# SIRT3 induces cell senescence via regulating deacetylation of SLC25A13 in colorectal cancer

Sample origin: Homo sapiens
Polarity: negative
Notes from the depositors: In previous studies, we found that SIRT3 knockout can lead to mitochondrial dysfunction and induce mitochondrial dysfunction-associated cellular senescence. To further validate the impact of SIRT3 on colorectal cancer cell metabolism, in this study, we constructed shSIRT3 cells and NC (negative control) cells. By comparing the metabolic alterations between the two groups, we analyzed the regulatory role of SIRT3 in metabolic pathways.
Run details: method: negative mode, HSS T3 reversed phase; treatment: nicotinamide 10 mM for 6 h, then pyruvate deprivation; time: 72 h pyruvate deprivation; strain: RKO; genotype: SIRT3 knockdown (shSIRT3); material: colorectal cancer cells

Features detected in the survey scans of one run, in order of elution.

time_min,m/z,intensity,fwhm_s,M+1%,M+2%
8.21,158.044,2.3e5,28,-,-
8.23,271.092,1.6e6,4,-,-
8.23,313.025,1.6e6,4,-,-
8.23,349.079,1.5e6,3,-,-
8.23,303.118,1.5e6,5,-,-
8.23,227.102,1.5e6,5,-,-
8.23,316.079,1.4e6,4,-,-
8.23,219.099,1.2e6,3,-,-
8.23,501.193,1.1e6,3,-,-
8.23,216.086,1.1e6,3,-,-
8.23,317.098,8.2e5,5,-,-
8.23,267.019,6.8e5,4,-,-
8.23,308.097,6.8e5,5,-,-
8.23,144.028,6.4e5,5,-,-
8.23,320.027,6.1e5,4,-,-
8.23,225.087,5.9e5,4,-,-
8.23,359.030,5.7e5,4,-,-
8.23,553.126,5.4e5,4,-,-
8.23,172.096,3.9e5,5,-,-
8.23,373.171,3.7e5,7,-,-
8.23,136.039,3.0e5,97,-,-
8.23,496.155,2.7e5,4,-,-
8.23,80.915,2.7e5,96,-,-
8.23,403.182,2.5e5,8,-,-
8.23,276.061,2.4e5,4,-,-
8.25,317.019,2.2e6,5,-,-
8.25,318.027,1.6e6,5,-,-
8.25,272.022,1.5e6,4,-,-
8.25,374.155,1.2e6,4,-,-
8.25,306.990,9.2e5,4,-,-
8.25,302.064,9.1e5,5,-,-
8.25,386.101,9.0e5,4,-,-
8.25,114.018,8.6e5,76,-,-
8.25,99.018,7.5e5,69,-,-
8.25,356.145,6.6e5,3,-,-
8.25,227.139,6.4e5,6,-,-
8.25,274.022,5.8e5,4,-,-
8.25,388.171,5.6e5,4,-,-
8.25,316.096,4.7e5,4,-,-
8.25,330.166,4.7e5,7,-,-
8.25,129.029,4.5e5,30,-,-
8.25,328.150,4.5e5,6,-,-
8.25,332.145,4.4e5,6,-,-
8.25,342.967,3.6e5,4,-,-
8.25,161.080,2.8e5,4,-,-
8.25,221.067,2.7e5,40,-,-
8.25,307.998,2.6e5,4,-,-
8.26,503.144,2.2e6,5,-,-
8.26,96.007,7.5e5,98,-,-
8.26,456.174,7.0e5,4,-,-
8.26,78.957,6.8e5,28,-,-
8.26,298.140,6.5e5,4,-,-
8.26,343.097,4.8e5,4,-,-
8.26,186.075,4.8e5,7,-,-
8.26,91.028,2.7e5,9,-,-
8.26,276.017,2.4e5,4,-,-
8.28,284.160,1.3e6,5,-,-
8.28,293.113,8.9e5,5,-,-
8.28,302.134,7.8e5,7,-,-
8.28,229.154,5.8e5,7,-,-
8.28,346.160,5.0e5,7,-,-
8.28,285.072,3.8e5,4,-,-
8.28,386.030,2.4e5,10,-,-
8.28,323.073,2.3e5,6,-,-
8.30,335.124,1.1e6,5,-,-
8.30,575.164,8.5e5,5,-,-
8.30,261.087,6.1e5,4,-,-
8.30,168.065,5.8e5,8,-,-
8.30,216.123,5.4e5,7,-,-
8.30,374.136,3.5e5,4,-,-
8.30,493.240,3.5e5,4,-,-
8.30,370.127,2.9e5,5,-,-
8.30,408.140,2.7e5,6,-,-
8.30,418.127,2.5e5,5,-,-
8.30,413.203,2.3e5,5,-,-
8.30,165.031,2.3e5,5,-,-
8.30,324.192,2.2e5,4,-,-
8.30,399.187,2.1e5,11,-,-
8.31,101.023,1.9e6,33,-,-
8.31,271.069,1.8e6,4,-,-
8.31,242.066,1.7e6,4,-,-
8.31,349.012,1.3e6,5,-,-
8.31,415.090,1.2e6,4,18,-
8.31,420.107,1.2e6,4,-,-
8.31,390.015,8.9e5,4,-,-
8.31,394.009,8.5e5,5,-,-
8.31,348.004,7.6e5,4,-,-
8.31,351.012,6.7e5,4,-,-
8.31,537.079,6.6e5,5,-,-
8.31,87.043,6.2e5,5,-,-
8.31,219.076,4.9e5,4,-,-
8.31,288.071,4.7e5,6,-,-
8.31,235.071,3.1e5,4,-,-
8.31,126.018,3.1e5,22,-,-
8.31,365.134,2.7e5,8,-,-
8.31,547.169,2.6e5,4,-,-
8.31,194.056,2.4e5,24,-,-
8.33,333.075,7.5e5,4,-,-
8.33,425.141,4.9e5,4,-,-
8.33,517.159,4.3e5,7,-,-
